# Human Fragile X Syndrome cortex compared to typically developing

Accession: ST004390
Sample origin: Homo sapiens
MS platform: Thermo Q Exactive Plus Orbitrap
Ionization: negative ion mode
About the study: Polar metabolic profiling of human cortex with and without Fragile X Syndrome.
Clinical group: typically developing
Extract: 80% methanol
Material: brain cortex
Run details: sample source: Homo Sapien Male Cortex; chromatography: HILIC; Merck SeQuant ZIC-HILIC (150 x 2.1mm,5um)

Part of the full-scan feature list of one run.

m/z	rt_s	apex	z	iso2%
451.256	122	2.3e5	1	-
421.245	122	2.2e5	1	-
632.299	122	1.8e5	-	-
464.302	122	1.7e5	1	-
631.797	122	1.4e5	-	-
261.128	122	1.4e5	-	-
391.234	122	1.3e5	-	-
385.224	122	1.3e5	1	-
347.208	122	1.2e5	-	-
551.219	122	1.2e5	-	-
581.185	122	1.2e5	-	-
330.204	122	1.2e5	-	-
625.039	122	1.1e5	2	-
647.317	122	1.0e5	3	-
618.051	122	1.0e5	-	-
241.108	122	9.7e4	-	-
272.096	122	9.1e4	1	-
245.139	122	8.6e4	-	-
315.146	122	8.5e4	-	-
617.800	122	8.3e4	2	-
287.150	122	6.2e4	-	-
361.224	122	6.0e4	-	-
427.219	122	5.8e4	-	-
401.219	122	5.4e4	-	-
330.138	122	5.0e4	-	-
245.097	122	4.9e4	-	-
431.230	122	4.7e4	-	-
417.214	122	4.6e4	-	-
299.150	122	4.5e4	-	-
409.223	122	4.1e4	-	-
326.209	122	4.1e4	-	-
397.246	122	4.0e4	-	-
558.261	122	3.9e4	-	-
364.188	122	3.8e4	-	-
471.245	122	3.8e4	-	-
425.219	122	3.6e4	-	-
401.241	122	3.5e4	-	-
608.286	122	3.4e4	-	-
332.154	122	3.4e4	-	-
281.151	122	3.3e4	-	-
343.213	122	3.3e4	-	-
267.124	122	3.1e4	-	-
357.193	122	3.0e4	-	-
486.257	122	2.9e4	-	-
439.198	122	2.9e4	-	-
468.284	122	2.8e4	-	-
407.229	123	2.2e5	-	-
343.026	123	2.0e5	-	-
377.219	123	1.8e5	-	-
393.214	123	1.5e5	-	-
157.086	123	1.5e5	-	-
79.781	123	1.5e5	-	-
261.135	123	1.3e5	-	-
247.112	123	1.3e5	-	-
211.061	123	1.3e5	-	-
108.020	123	9.5e4	-	-
481.267	123	9.2e4	-	-
275.105	123	8.7e4	-	-
170.064	123	8.5e4	-	-
206.082	123	8.0e4	-	-
300.193	123	7.8e4	-	-
199.097	123	7.6e4	-	-
286.178	123	7.2e4	-	-
118.065	123	6.8e4	-	-
149.060	123	6.8e4	-	-
484.278	123	6.2e4	-	-
133.065	123	6.2e4	-	-
243.135	123	6.1e4	-	-
423.224	123	5.8e4	-	-
273.128	123	5.7e4	-	-
383.193	123	5.7e4	-	-
339.166	123	5.7e4	-	-
467.250	123	5.7e4	-	-
301.166	123	5.7e4	-	-
637.973	123	5.3e4	3	-
205.108	123	5.3e4	-	-
297.135	123	5.2e4	-	-
273.146	123	5.2e4	-	-
271.156	123	4.8e4	-	-
215.092	123	4.8e4	-	-
558.512	123	4.7e4	-	-
344.118	123	4.7e4	-	-
243.161	123	4.6e4	-	-
257.140	123	4.6e4	-	-
303.182	123	4.5e4	-	-
427.257	123	4.4e4	-	-
240.129	123	4.4e4	-	-
306.077	123	4.3e4	-	-
357.215	123	4.2e4	-	-
317.161	123	4.1e4	-	-
316.167	123	3.7e4	-	-
610.540	123	3.7e4	-	-
259.130	123	3.5e4	-	-
538.268	123	3.4e4	-	-
273.092	123	3.4e4	-	-
366.215	123	3.1e4	-	-
249.125	123	3.0e4	-	-
255.222	123	2.8e4	-	-
363.203	123	2.8e5	1	-
227.140	123	2.2e5	1	-
319.176	123	2.2e5	1	-
333.192	123	2.1e5	1	-
437.240	123	1.8e5	-	-
349.187	123	1.3e5	-	-
432.182	123	9.8e4	-	-
255.135	123	6.6e4	-	-
570.169	123	5.6e4	2	-
531.249	123	5.3e4	-	-
359.111	123	4.9e4	-	-
289.166	123	4.3e4	-	-
309.102	123	4.1e4	-	-
460.177	123	4.1e4	-	-
379.198	123	4.0e4	-	-
523.242	123	3.4e4	-	-
401.205	123	3.0e4	-	-
344.183	123	3.0e4	-	-
409.209	123	2.9e4	-	-
227.092	123	2.9e4	-	-
112.984	125	3.0e5	-	-
182.045	125	1.9e5	-	-
241.119	125	1.3e5	1	-
305.161	125	5.7e4	-	-
971.981	125	5.5e4	-	-
138.055	125	4.5e4	-	-
91.028	125	4.3e4	-	-
316.188	125	3.5e4	-	-
220.147	125	3.3e4	-	-
293.151	126	7.5e4	1	-
96.968	126	3.0e4	-	-
116.906	127	2.9e5	-	-
140.107	127	5.6e4	-	-
140.071	127	3.4e4	-	-
120.900	129	1.1e5	-	-
217.065	129	4.4e4	-	-
111.044	129	2.9e4	-	-
118.903	130	3.1e5	-	-
182.988	130	2.3e5	-	-
131.035	132	8.0e4	-	-
215.140	132	7.8e4	-	-
934.007	132	2.9e4	-	-
108.044	132	2.8e4	-	-
123.901	133	6.0e4	-	-
74.992	133	3.1e4	-	-
94.992	133	2.9e4	-	-
293.115	133	2.9e4	-	-
204.913	135	3.2e4	-	-
83.024	136	2.9e5	-	-
145.051	136	2.8e5	-	-
90.008	136	2.4e5	-	-
157.051	136	1.7e5	-	-
118.040	136	1.5e5	-	-
213.963	136	1.5e5	-	-
148.051	136	1.5e5	-	-
133.051	136	1.2e5	-	-
163.062	136	1.1e5	-	-
186.078	136	1.0e5	-	-
136.051	136	9.3e4	-	-
147.067	136	8.5e4	-	-
124.050	136	8.3e4	-	-
189.077	136	7.5e4	-	-
175.062	136	6.9e4	-	-
198.078	136	6.8e4	-	-
173.046	136	6.6e4	-	-
213.089	136	6.1e4	-	-
133.040	136	6.0e4	-	-
172.062	136	5.8e4	-	-
146.035	136	5.0e4	-	-
95.024	136	4.8e4	-	-
225.089	136	4.8e4	-	-
184.062	136	4.5e4	-	-
202.073	136	4.5e4	-	-
212.093	136	4.1e4	-	-
108.055	136	3.9e4	-	-
200.093	136	3.8e4	-	-
160.043	136	3.3e4	-	-
215.092	136	3.3e4	-	-
86.023	136	3.2e4	-	-
151.050	136	3.1e4	-	-
111.055	136	3.1e4	-	-
134.071	136	3.1e4	-	-
134.006	136	2.9e4	-	-
110.024	136	2.8e4	-	-
235.109	138	4.2e4	-	-
156.066	138	2.8e4	-	-
116.070	139	2.2e5	-	-
263.104	139	1.0e5	-	-
199.006	139	5.3e4	-	-
203.001	139	4.7e4	-	-
135.044	139	4.5e4	-	-
255.228	139	4.5e4	-	-
131.035	141	1.6e5	-	-
174.986	141	5.8e4	-	-
187.062	141	5.8e4	-	-
210.078	141	4.4e4	-	-
119.024	141	3.9e4	-	-
237.089	141	3.5e4	-	-
228.089	141	2.8e4	-	-
188.092	142	3.1e5	-	-
227.049	142	1.4e5	-	-
786.450	142	4.1e4	-	-
